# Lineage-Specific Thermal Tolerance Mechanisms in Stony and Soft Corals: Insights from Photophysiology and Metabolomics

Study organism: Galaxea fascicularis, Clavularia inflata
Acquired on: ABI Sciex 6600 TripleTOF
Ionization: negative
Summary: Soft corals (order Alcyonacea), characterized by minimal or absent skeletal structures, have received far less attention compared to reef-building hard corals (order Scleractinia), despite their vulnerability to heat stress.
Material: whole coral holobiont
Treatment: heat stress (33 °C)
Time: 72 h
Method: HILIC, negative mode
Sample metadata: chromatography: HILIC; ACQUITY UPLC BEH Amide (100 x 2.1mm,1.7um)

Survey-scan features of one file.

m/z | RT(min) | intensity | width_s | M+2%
417.221 | 1.63 | 2.0e3 | 11 | -
450.158 | 1.63 | 2.0e3 | 11 | -
669.201 | 1.63 | 1.9e3 | 8 | -
251.095 | 1.63 | 1.6e3 | 7 | -
277.143 | 1.64 | 8.5e3 | 15 | -
387.166 | 1.64 | 6.3e3 | 13 | -
394.225 | 1.64 | 6.0e3 | 18 | -
219.050 | 1.64 | 3.9e3 | 34 | -
392.144 | 1.64 | 3.3e3 | 9 | -
277.059 | 1.64 | 3.1e3 | 11 | -
764.538 | 1.64 | 2.5e3 | 9 | -
98.027 | 1.64 | 2.3e3 | 15 | -
177.040 | 1.64 | 2.1e3 | 24 | -
301.100 | 1.64 | 1.8e3 | 7 | -
304.077 | 1.64 | 1.5e3 | 7 | -
201.149 | 1.66 | 1.9e4 | 5 | -
415.198 | 1.66 | 3.5e3 | 37 | -
522.258 | 1.66 | 3.2e3 | 14 | -
577.299 | 1.66 | 2.5e3 | 13 | -
369.167 | 1.66 | 2.2e3 | 5 | -
804.603 | 1.66 | 1.9e3 | 5 | -
425.214 | 1.67 | 2.0e3 | 23 | -
334.208 | 1.68 | 2.1e4 | 11 | -
241.081 | 1.68 | 1.9e4 | 11 | -
746.506 | 1.68 | 7.9e3 | 11 | -
563.319 | 1.68 | 6.7e3 | 12 | -
536.295 | 1.68 | 2.8e3 | 11 | -
446.199 | 1.68 | 2.7e3 | 11 | -
378.193 | 1.68 | 2.6e3 | 22 | -
794.545 | 1.68 | 2.1e3 | 5 | -
233.116 | 1.68 | 2.0e3 | 15 | -
626.314 | 1.68 | 2.0e3 | 8 | -
847.510 | 1.68 | 1.7e3 | 3 | -
774.533 | 1.68 | 1.6e3 | 5 | -
737.524 | 1.68 | 1.6e3 | 3 | -
623.337 | 1.69 | 4.6e3 | 9 | -
399.198 | 1.69 | 3.5e3 | 16 | -
835.516 | 1.69 | 3.0e3 | 21 | -
539.312 | 1.69 | 2.6e3 | 9 | -
157.086 | 1.69 | 2.5e3 | 14 | -
